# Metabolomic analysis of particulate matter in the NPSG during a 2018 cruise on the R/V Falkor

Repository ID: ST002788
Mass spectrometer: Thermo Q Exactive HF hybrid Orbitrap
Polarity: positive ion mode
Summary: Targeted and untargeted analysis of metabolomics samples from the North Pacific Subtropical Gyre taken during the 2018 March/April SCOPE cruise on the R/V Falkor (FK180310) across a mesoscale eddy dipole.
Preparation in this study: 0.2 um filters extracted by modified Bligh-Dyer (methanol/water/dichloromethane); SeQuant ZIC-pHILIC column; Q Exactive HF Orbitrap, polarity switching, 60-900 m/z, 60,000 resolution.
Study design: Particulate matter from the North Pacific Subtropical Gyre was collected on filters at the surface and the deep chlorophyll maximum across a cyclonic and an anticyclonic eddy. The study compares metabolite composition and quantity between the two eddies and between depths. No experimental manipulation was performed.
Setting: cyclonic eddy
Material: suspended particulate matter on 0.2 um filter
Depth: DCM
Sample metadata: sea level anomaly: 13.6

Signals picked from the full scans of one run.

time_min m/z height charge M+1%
12.96 128.107 2.7e4 - -
12.97 224.979 2.1e5 - -
12.97 242.977 6.6e4 - -
12.97 258.955 4.3e4 - -
12.99 140.082 4.2e4 - -
12.99 304.212 4.1e4 - -
12.99 202.108 3.2e4 - -
13.00 239.128 9.8e4 - -
13.00 95.050 9.1e4 - -
13.00 233.915 8.0e4 - -
13.00 348.968 5.6e4 - -
13.00 473.958 5.0e4 - -
13.00 311.186 4.7e4 - -
13.00 130.967 4.1e4 - -
13.00 299.186 4.0e4 - -
13.00 251.164 3.7e4 - -
13.02 369.051 8.0e4 - -
13.02 148.061 5.1e4 - -
13.02 108.081 4.6e4 - -
13.02 184.105 4.5e4 - -
13.02 332.171 4.5e4 - -
13.02 275.149 4.4e4 - -
13.02 335.190 4.4e4 - -
13.02 131.082 4.2e4 - -
13.02 357.191 3.7e4 - -
13.02 187.144 3.7e4 - -
13.02 87.056 3.6e4 - -
13.02 110.105 3.6e4 - -
13.02 130.050 3.5e4 - -
13.02 277.200 3.5e4 - -
13.02 237.112 3.1e4 - -
13.03 241.107 7.0e4 - -
13.03 83.086 4.1e4 - -
13.03 84.045 3.8e4 - -
13.03 272.150 3.8e4 - -
13.03 336.326 3.8e4 - -
13.03 193.086 3.8e4 - -
13.03 329.196 3.2e4 - -
13.03 278.212 2.9e4 - -
13.05 96.045 4.7e4 - -
13.05 105.954 3.9e4 - -
13.05 126.092 3.4e4 - -
13.05 281.139 3.2e4 - -
13.06 237.149 8.0e4 - -
13.06 130.159 6.6e4 - -
13.08 182.045 6.7e4 - -
13.08 284.295 5.4e4 - -
13.09 158.154 7.9e4 - -
13.09 64.017 5.4e4 - -
13.11 122.072 4.5e4 - -
13.11 257.102 3.4e4 - -
13.13 225.112 1.3e5 - -
13.13 597.960 1.2e5 - -
13.13 213.099 1.2e5 - -
13.13 213.149 9.4e4 - -
13.13 135.117 7.0e4 - -
13.13 168.102 6.9e4 - -
13.13 251.128 6.1e4 - -
13.13 241.155 3.7e4 - -
13.14 94.546 2.2e5 - -
13.14 149.133 3.8e4 - -
13.14 142.123 3.5e4 - -
13.16 111.040 1.3e5 - -
13.16 235.133 3.3e4 - -
13.19 167.071 1.1e5 - -
13.19 149.060 5.1e4 - -
13.19 141.001 4.1e4 - -
13.20 823.991 2.7e5 - -
13.20 766.494 2.0e5 1 41
13.20 880.489 1.7e5 - -
13.20 145.986 1.1e5 - -
13.20 251.985 9.9e4 - -
13.20 449.900 6.4e4 - -
13.20 596.998 6.3e4 - -
13.20 310.311 5.8e4 - -
13.20 882.486 4.8e4 - -
13.20 237.112 4.2e4 - -
13.20 251.916 4.1e4 - -
13.22 134.025 1.3e5 - -
13.22 479.009 1.3e5 - -
13.22 368.959 5.9e4 - -
13.22 254.962 5.4e4 - -
13.22 141.054 4.9e4 - -
13.22 279.159 4.5e4 - -
13.22 99.532 4.2e4 - -
13.22 579.872 4.1e4 - -
13.23 460.983 2.2e5 - -
13.23 651.500 1.8e5 1 24
13.23 468.922 1.8e5 - -
13.23 135.032 1.5e5 - -
13.23 249.020 1.5e5 - -
13.23 495.870 1.1e5 - -
13.23 826.886 9.7e4 - -
13.23 712.954 9.3e4 - -
13.23 179.010 9.2e4 - -
13.23 195.959 8.4e4 - -
13.23 577.974 6.9e4 - -
13.23 353.056 5.6e4 - -
13.23 196.097 4.7e4 - -
13.23 117.091 4.4e4 - -
13.23 89.060 4.3e4 - -
13.23 227.092 4.2e4 - -
13.23 221.117 4.1e4 - -
13.25 824.989 2.7e5 - -
13.25 812.906 2.5e5 1 22
13.25 650.501 2.3e5 - -
13.25 223.005 2.3e5 - -
13.25 711.892 2.3e5 - -
13.25 469.918 2.1e5 - -
13.25 236.985 2.0e5 - -
13.25 232.991 1.8e5 - -
13.25 535.507 1.6e5 - -
13.25 482.967 1.1e5 - -
13.25 294.938 1.0e5 - -
13.25 598.894 9.8e4 - -
13.25 450.896 8.9e4 - -
13.25 464.878 7.4e4 - -
13.25 700.867 7.0e4 - -
13.25 270.975 5.3e4 - -
13.25 708.498 5.1e4 - -
13.26 134.027 1.4e5 - -
13.26 364.014 1.3e5 - -
13.26 881.488 1.3e5 - -
13.26 250.026 1.2e5 - -
13.26 690.972 7.0e4 - -
13.26 823.491 5.9e4 - -
13.26 269.926 5.4e4 - -
13.26 287.149 5.4e4 - -
13.26 765.995 5.1e4 - -
13.26 166.098 4.6e4 - -
13.28 407.936 2.5e5 - -
13.28 420.902 2.0e5 - -
13.28 496.866 1.6e5 - -
13.28 367.972 1.4e5 - -
13.28 368.905 1.2e5 - -
13.28 699.908 1.2e5 - -
13.28 235.951 1.1e5 - -
13.28 345.989 1.0e5 - -
13.28 713.889 8.5e4 - -
13.28 511.896 7.9e4 - -
13.28 711.992 7.0e4 - -
13.28 678.888 6.1e4 - -
13.28 147.984 6.1e4 - -
13.28 462.980 4.9e4 - -
13.28 249.185 4.4e4 - -
13.28 295.191 4.2e4 - -
13.28 265.144 4.1e4 - -
13.28 709.497 4.1e4 - -
13.29 339.346 2.3e5 - -
13.29 470.882 2.0e5 - -
13.29 370.939 1.7e5 - -
13.29 241.004 1.4e5 - -
13.29 179.981 1.2e5 - -
13.29 584.914 1.0e5 - -
13.29 536.505 1.0e5 - -
13.29 103.051 8.7e4 - -
13.29 223.133 8.0e4 - -
13.29 814.902 7.8e4 - -
13.29 211.097 7.7e4 - -
13.29 269.175 6.6e4 - -
13.29 226.180 6.5e4 - -
13.29 568.837 4.5e4 - -
13.29 280.958 4.2e4 - -
13.31 319.988 2.5e5 - -
13.31 483.899 1.1e5 - -
13.31 255.159 9.1e4 - -
13.31 310.953 8.0e4 - -
13.31 261.998 6.3e4 - -
13.31 112.084 5.8e4 - -
13.31 609.863 5.5e4 - -
13.31 256.264 5.5e4 - -
13.31 827.947 4.7e4 - -
13.31 242.139 4.6e4 - -
13.31 185.154 4.6e4 - -
13.31 815.858 4.3e4 - -
13.31 227.314 3.6e4 - -
13.31 96.089 3.6e4 - -
13.32 161.971 1.6e5 - -
13.32 122.547 9.9e4 - -
13.32 177.055 5.7e4 - -
13.34 510.847 7.9e4 - -
13.34 253.180 5.1e4 - -
13.34 136.076 4.7e4 - -
13.34 219.979 3.2e4 - -
13.36 260.150 1.1e5 - -
13.36 369.955 9.4e4 - -
13.36 422.898 9.0e4 - -
13.36 395.951 7.4e4 - -
13.36 325.201 5.7e4 - -
13.36 472.879 5.5e4 - -
13.36 191.107 4.8e4 - -
13.36 374.218 4.4e4 - -
13.36 357.191 4.0e4 - -
13.36 140.107 3.7e4 - -
13.37 114.559 1.7e5 - -
13.37 222.008 1.7e5 - -
13.37 396.914 1.2e5 - -
13.37 421.903 6.3e4 - -
13.37 585.876 6.0e4 - -
13.37 279.961 5.4e4 - -
13.39 94.546 2.2e5 - -
13.39 228.131 5.9e4 - -
13.39 222.149 3.9e4 - -
13.42 199.181 3.6e4 - -
13.43 73.532 8.5e4 - -
13.43 283.283 8.4e4 - -
13.43 110.061 8.3e4 - -
13.43 220.024 7.3e4 - -
13.43 261.005 6.0e4 - -
13.43 350.181 4.2e4 - -
13.43 261.134 4.0e4 - -
13.43 143.107 3.5e4 - -
13.43 197.992 3.3e4 - -
13.45 177.948 1.0e5 - -
13.45 167.143 4.7e4 - -
13.45 109.076 3.6e4 - -
13.46 173.117 3.8e4 - -
13.48 165.114 3.8e4 - -
13.49 360.202 3.5e4 - -
13.51 297.170 6.0e4 - -
13.51 226.108 4.7e4 - -
13.51 175.112 4.0e4 - -
13.53 313.165 5.3e4 - -
13.53 149.133 4.4e4 - -
13.53 357.191 3.2e4 - -
13.54 277.200 4.5e4 - -
13.54 142.123 3.9e4 - -
13.54 198.149 3.8e4 - -
13.54 279.159 3.7e4 - -
13.57 336.326 4.4e4 - -
13.57 130.967 4.2e4 - -
13.59 364.197 5.1e4 - -
13.59 228.233 3.8e4 - -
13.59 138.100 3.2e4 - -
13.60 194.085 1.1e5 - -
13.60 269.139 8.0e4 - -
13.60 96.081 6.9e4 - -
13.60 322.947 6.8e4 - -
13.60 205.001 4.8e4 - -
13.60 108.081 4.7e4 - -
13.60 272.150 3.6e4 - -
13.60 243.160 3.4e4 - -
13.62 220.971 5.2e4 - -
13.62 227.092 3.7e4 - -
13.64 209.118 1.0e5 - -
13.65 280.264 1.1e5 - -
13.65 219.979 3.9e4 - -
13.65 197.992 3.9e4 - -
13.65 340.945 3.8e4 - -
13.65 237.113 3.6e4 - -
13.65 386.932 3.5e4 - -
13.65 199.181 3.3e4 - -
13.67 384.935 9.7e4 - -
13.67 255.123 8.6e4 - -
13.67 154.086 8.2e4 - -
13.67 148.061 5.4e4 - -
13.67 185.154 4.8e4 - -
13.67 315.181 4.6e4 - -
13.67 290.269 3.7e4 - -
13.68 115.123 9.2e4 - -
13.68 241.155 4.9e4 - -
13.68 167.155 4.8e4 - -
13.68 294.155 3.8e4 - -
13.68 178.123 3.5e4 - -
13.70 420.260 3.6e4 - -
13.70 142.087 3.4e4 - -
13.70 106.066 3.1e4 - -
13.71 207.138 4.3e4 - -
13.71 374.218 4.2e4 - -
13.71 130.050 3.8e4 - -
13.71 357.191 3.5e4 - -
13.71 275.149 3.1e4 - -
13.73 199.097 1.5e5 - -
13.73 363.961 5.1e4 - -
13.74 95.050 8.3e4 - -
13.74 259.118 5.0e4 - -
13.74 153.128 5.0e4 - -
13.74 198.149 4.3e4 - -
13.74 84.045 4.1e4 - -
13.74 278.212 3.8e4 - -
13.74 140.107 3.7e4 - -
13.74 197.081 3.6e4 - -
13.74 153.102 3.5e4 - -
13.76 316.212 5.0e4 - -
13.76 126.092 3.1e4 - -
13.79 139.123 1.2e5 - -
13.81 99.045 2.8e5 - -
13.81 112.076 2.2e5 - -
13.81 276.196 2.1e5 - -
13.81 167.107 1.7e5 - -
13.81 229.144 1.1e5 - -
13.81 271.154 8.0e4 - -
13.81 341.196 6.3e4 - -
13.81 311.186 5.9e4 - -
13.81 163.112 5.8e4 - -
13.81 172.133 5.4e4 - -
13.81 279.159 4.9e4 - -
13.81 90.056 4.6e4 - -
13.81 360.238 4.3e4 - -
13.81 221.117 4.3e4 - -
13.81 231.123 4.2e4 - -
13.81 390.213 3.9e4 - -
13.81 227.212 3.9e4 - -
13.81 330.191 3.8e4 - -
13.81 193.086 3.8e4 - -
13.81 235.133 3.7e4 - -
13.81 216.123 3.7e4 - -
13.82 149.024 2.2e5 - -
13.82 253.144 9.7e4 - -
13.82 170.089 8.2e4 - -
13.82 177.128 7.3e4 - -
13.82 143.107 5.0e4 - -
13.82 406.244 4.7e4 - -
13.82 173.117 4.7e4 - -
13.82 196.134 4.1e4 - -
13.82 332.171 4.0e4 - -
13.82 89.060 3.9e4 - -
13.82 138.100 3.9e4 - -
13.82 318.155 3.8e4 - -
13.82 226.108 3.8e4 - -
13.82 237.113 3.6e4 - -
13.82 192.102 3.6e4 - -
13.84 302.196 6.3e4 - -
13.84 165.128 5.5e4 - -
13.84 284.295 5.1e4 - -
13.84 207.102 4.5e4 - -
13.84 220.118 4.3e4 - -
13.84 122.105 3.9e4 - -
13.84 98.097 3.8e4 - -
13.84 83.086 3.7e4 - -
13.84 123.965 3.0e4 - -
13.85 141.091 2.3e5 - -
13.85 267.159 8.8e4 - -
13.85 283.154 7.9e4 - -
13.85 223.097 6.1e4 - -
13.85 127.112 5.6e4 - -
13.85 199.133 5.4e4 - -
13.85 287.149 5.2e4 - -
13.85 261.134 4.7e4 - -
13.85 436.255 4.1e4 - -
13.85 335.190 3.9e4 - -
13.85 228.160 3.6e4 - -
13.85 376.197 3.5e4 - -
13.87 151.112 1.1e5 - -
13.87 209.154 5.3e4 - -
13.87 214.144 4.5e4 - -
13.87 202.108 4.3e4 - -
13.87 304.212 4.1e4 - -
13.87 244.118 3.7e4 - -
13.87 236.149 3.1e4 - -
13.90 228.196 1.1e5 - -
13.90 105.070 1.1e5 - -
13.90 292.139 5.3e4 - -
13.90 350.181 4.9e4 - -
13.91 181.123 1.7e5 - -
13.91 195.102 1.1e5 - -
13.91 135.081 8.7e4 - -
13.91 187.144 4.2e4 - -
13.93 197.118 1.6e5 - -
13.93 243.123 1.4e5 - -
13.93 95.050 9.4e4 - -
13.93 235.913 7.6e4 - -
13.93 179.143 6.4e4 - -
13.93 104.082 5.9e4 - -
13.93 408.223 5.9e4 - -
13.93 137.060 5.5e4 - -
13.93 242.139 5.3e4 - -
13.93 225.149 5.0e4 - -
13.93 394.244 5.0e4 - -
13.93 327.181 4.7e4 - -
13.93 275.149 4.6e4 - -
13.93 221.118 4.0e4 - -
13.93 299.186 3.9e4 - -
13.93 136.076 3.9e4 - -
13.93 102.128 3.6e4 - -
13.93 216.123 3.4e4 - -
13.93 243.207 3.4e4 - -
13.94 139.112 1.7e5 - -
13.94 473.958 7.7e4 - -
13.94 320.171 6.0e4 - -
13.94 147.117 5.6e4 - -
13.94 154.123 4.3e4 - -
13.94 142.086 3.6e4 - -
13.96 123.117 1.6e5 - -
13.96 195.138 1.5e5 - -
13.96 81.071 9.2e4 - -
13.96 163.076 6.4e4 - -
13.96 245.139 6.4e4 - -
13.96 141.007 5.9e4 - -
13.96 225.208 5.3e4 - -
13.96 244.191 4.7e4 - -
13.96 167.154 4.6e4 - -
13.96 253.180 4.5e4 - -
13.96 273.170 3.9e4 - -
13.96 317.160 3.8e4 - -
13.96 237.112 3.7e4 - -
13.96 159.117 3.5e4 - -
13.96 214.108 3.3e4 - -
13.97 155.107 2.2e5 - -
13.97 269.035 2.1e5 - -
